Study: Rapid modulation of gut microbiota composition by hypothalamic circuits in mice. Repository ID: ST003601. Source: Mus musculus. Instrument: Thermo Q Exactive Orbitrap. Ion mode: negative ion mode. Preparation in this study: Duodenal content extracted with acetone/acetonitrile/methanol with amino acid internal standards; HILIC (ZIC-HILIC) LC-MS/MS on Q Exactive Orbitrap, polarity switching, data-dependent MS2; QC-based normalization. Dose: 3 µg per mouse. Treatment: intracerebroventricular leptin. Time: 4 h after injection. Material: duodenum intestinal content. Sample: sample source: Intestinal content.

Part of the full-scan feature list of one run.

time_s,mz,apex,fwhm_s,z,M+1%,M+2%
465,205.0357,5.9e4,36,-,-,-
465,166.0156,5.4e4,36,-,-,-
465,153.0316,5.3e4,26,-,-,-
465,138.0321,5.2e4,32,-,-,-
465,375.2754,4.3e4,23,-,-,-
468,309.0462,7.1e5,13,-,-,-
468,134.8663,6.9e5,16,-,-,-
468,87.0093,6.7e5,46,-,-,-
468,304.9648,6.1e5,13,-,-,-
468,71.0139,5.8e5,19,-,-,-
468,174.0178,5.5e5,10,-,-,-
468,208.9861,3.5e5,19,-,-,-
468,136.8643,3.1e5,16,-,-,-
468,276.0359,2.5e5,10,-,-,-
468,66.0097,2.2e5,39,-,-,-
468,182.9975,1.9e5,49,-,-,-
468,674.3247,1.1e5,13,-,-,-
468,597.3027,1.0e5,13,-,-,-
468,467.3000,8.1e4,16,-,-,-
468,124.0164,6.4e4,29,-,-,-
468,72.9932,5.7e4,42,-,-,-
471,245.9842,2.3e5,13,-,-,-
471,175.0864,2.2e5,16,-,-,-
471,207.0516,2.1e5,29,-,-,-
471,182.9985,2.0e5,33,-,-,-
471,73.0296,1.4e5,19,-,-,-
471,183.0051,1.2e5,39,-,-,-
471,296.9814,1.1e5,26,-,-,-
471,121.0056,9.1e4,36,-,-,-
471,780.2861,8.9e4,19,-,-,-
471,162.0407,6.8e4,36,-,-,-
471,144.0677,5.1e4,52,-,-,-
475,297.0463,2.8e5,23,-,-,-
475,75.0090,2.6e5,127,-,-,-
475,91.0123,1.2e5,46,-,-,-
475,263.0408,1.2e5,19,-,-,-
475,256.0593,9.9e4,36,-,-,-
475,399.2617,9.3e4,36,-,-,-
475,193.0361,8.0e4,36,-,-,-
475,140.0366,5.0e4,46,-,-,-
475,399.2753,4.5e4,59,-,-,-
475,182.9230,4.4e4,46,-,-,-
478,184.0753,5.2e5,20,-,-,-
478,314.2084,3.9e5,19,-,-,-
478,273.0200,3.6e5,19,-,-,-
478,676.3405,3.0e5,16,-,-,-
478,190.9293,2.6e5,39,-,-,-
478,113.0257,2.6e5,26,-,-,-
478,161.0465,2.4e5,13,-,-,-
478,211.0940,2.0e5,13,-,-,-
478,186.0724,1.8e5,13,-,-,-
478,663.3901,1.5e5,13,-,-,-
478,131.0361,1.4e5,49,-,-,-
478,226.0653,1.3e5,10,1,25,-
478,443.2872,9.6e4,13,-,-,-
478,343.2087,8.1e4,10,-,-,-
478,218.9651,6.8e4,10,-,-,-
478,188.0570,4.7e4,13,-,-,-
478,187.0985,4.4e4,16,-,-,-
478,160.0417,3.3e4,16,-,-,-
481,119.0362,5.4e5,16,-,-,-
481,317.6404,3.2e5,19,2,35,-
481,492.3130,2.1e5,13,-,-,-
481,91.0285,1.9e5,23,-,-,-
481,143.0361,1.4e5,30,-,-,-
481,238.1297,1.0e5,13,-,-,-
481,195.1011,9.0e4,16,-,-,-
481,281.0877,5.4e4,13,-,-,-
481,431.2317,4.5e4,23,-,-,-
481,171.0786,3.6e4,30,-,-,-
481,150.9926,2.9e4,20,-,-,-
484,852.5782,5.5e5,13,1,47,-
484,90.9814,2.0e5,30,-,-,-
484,411.2613,8.6e4,13,-,-,-
488,150.0241,2.7e5,13,-,-,-
488,155.0110,1.9e5,13,-,-,-
488,316.6326,1.6e5,17,-,-,-
488,520.2675,2.3e4,13,-,-,-
491,385.2457,5.5e5,13,-,-,-
491,824.5461,1.9e5,13,-,-,-
491,348.1931,1.9e5,20,-,-,-
491,90.9931,8.9e4,13,-,-,-
494,256.0938,5.1e5,17,-,-,-
494,800.5467,4.5e5,10,-,-,-
494,524.2984,3.5e5,10,-,-,-
494,346.1986,1.0e5,14,-,-,-
494,514.3236,9.0e4,20,-,-,-
494,471.2824,5.1e4,20,-,-,-
494,417.2167,3.7e4,36,-,-,-
498,213.1250,5.8e5,13,-,-,-
498,174.0998,5.2e5,10,-,-,-
498,397.2458,4.4e5,13,1,22,-
498,441.2715,1.3e5,17,-,-,-
498,180.0603,1.3e5,17,-,-,-
498,475.2562,1.1e5,17,-,-,-
498,378.2038,9.3e4,17,-,-,-
498,456.2823,8.8e4,33,-,-,-
498,470.2982,8.3e4,23,-,-,-
498,89.1762,6.9e4,13,-,-,-
498,92.2910,3.5e4,13,-,-,-
498,145.0631,2.7e4,30,-,-,-
501,344.2192,6.5e5,13,1,18,-
501,332.1650,5.1e5,13,-,-,-
501,372.2142,4.8e5,23,1,20,-
501,293.1504,3.7e5,10,-,-,-
501,89.1768,7.9e4,13,-,-,-
501,429.2718,7.9e4,27,-,-,-
501,429.2178,3.2e4,13,-,-,-
504,334.1772,3.6e5,10,1,22,-
504,279.0836,6.2e4,13,-,-,-
508,180.0168,3.3e5,13,-,-,-
508,778.5631,2.9e5,13,1,32,-
508,676.3402,2.9e5,10,1,39,-
508,296.6072,2.7e5,16,-,-,-
508,336.1695,2.1e5,20,-,-,-
508,140.0114,1.1e5,19,-,-,-
508,423.2614,7.8e4,13,-,-,-
508,324.1930,6.8e4,16,-,-,-
508,528.2819,5.9e4,20,-,-,-
511,412.2203,6.4e5,13,-,-,-
511,261.1242,4.0e5,16,1,25,-
511,182.0138,1.9e5,10,-,-,-
511,248.1145,1.8e5,13,-,-,-
511,497.0756,1.8e5,13,-,-,-
511,112.0529,1.6e5,26,-,-,-
511,356.1230,1.6e5,10,-,-,-
511,554.2554,1.3e5,13,-,-,-
511,546.3210,1.2e5,13,-,-,-
511,406.1981,9.4e4,23,-,-,-
511,91.0291,6.3e4,39,-,-,-
511,220.0655,6.2e4,26,-,-,-
511,144.1041,5.1e4,23,-,-,-
511,125.0006,4.4e4,23,-,-,-
514,154.9998,7.5e5,36,-,-,-
514,357.2145,7.2e5,13,-,-,-
514,318.1495,7.0e5,13,1,15,-
514,344.1829,6.5e5,13,-,-,-
514,191.0205,6.3e5,16,-,-,-
514,140.9873,6.2e5,19,-,-,-
514,272.0621,6.1e5,13,-,-,-
514,245.0434,5.8e5,13,-,-,-
514,289.0693,5.4e5,10,-,-,-
514,512.2684,5.4e5,19,1,24,-
514,498.2911,5.4e5,16,1,25,-
514,527.3192,5.2e5,13,-,-,-
514,129.0206,4.6e5,39,-,-,-
514,427.2566,3.7e5,16,-,-,-
514,354.1262,3.5e5,13,-,-,-
514,119.0363,3.4e5,16,-,-,-
514,101.0254,3.3e5,16,-,-,-
514,238.0207,3.2e5,16,-,-,-
514,381.1450,2.9e5,13,-,-,-
514,152.9875,2.9e5,13,-,-,-
514,409.2035,2.7e5,13,-,-,-
514,147.0310,2.7e5,16,-,-,-
514,415.2563,2.7e5,16,-,-,-
514,120.0137,2.5e5,16,-,-,-
514,188.0936,2.4e5,13,-,-,-
514,237.0255,2.4e5,13,-,-,-
514,236.0052,2.3e5,16,-,-,-
514,172.9588,2.3e5,19,-,-,-
514,451.2330,2.1e5,16,-,-,-
514,528.2376,2.0e5,16,-,-,-
514,247.0405,1.8e5,13,-,-,-
514,383.2301,1.8e5,23,-,-,-
514,429.2358,1.6e5,42,-,-,-
514,454.2665,1.6e5,10,-,-,-
514,461.2404,1.5e5,16,-,-,-
514,194.0135,1.4e5,36,-,-,-
514,500.3085,1.4e5,19,-,-,-
514,232.9318,1.3e5,16,-,-,-
514,130.9312,1.3e5,29,-,-,-
514,137.1057,1.2e5,19,-,-,-
514,486.2932,1.2e5,23,-,-,-
514,82.9546,1.1e5,16,-,-,-
514,362.1753,1.1e5,26,-,-,-
514,457.2666,1.0e5,10,-,-,-
514,441.1909,9.6e4,23,-,-,-
514,380.1958,9.4e4,19,-,-,-
514,482.2985,8.7e4,26,-,-,-
514,88.9886,6.6e4,39,-,-,-
514,447.2274,6.4e4,13,-,-,-
514,182.0468,6.4e4,26,-,-,-
514,562.2895,5.9e4,10,-,-,-
514,165.0315,5.8e4,16,-,-,-
514,542.3181,5.6e4,16,-,-,-
514,122.9770,5.6e4,13,-,-,-
514,161.0102,5.2e4,36,-,-,-
514,189.0777,5.1e4,23,-,-,-
514,571.3466,4.7e4,23,-,-,-
514,106.0238,4.4e4,23,-,-,-
514,233.9304,3.9e4,13,-,-,-
517,296.6170,7.4e5,13,2,33,-
517,427.1839,6.1e5,10,-,-,-
517,242.0521,5.5e5,16,-,-,-
517,86.0000,4.6e5,49,-,-,-
517,400.1646,4.5e5,16,-,-,-
517,132.9930,3.9e5,52,-,-,-
517,135.9722,3.8e5,19,-,-,-
517,266.0880,3.6e5,19,-,-,-
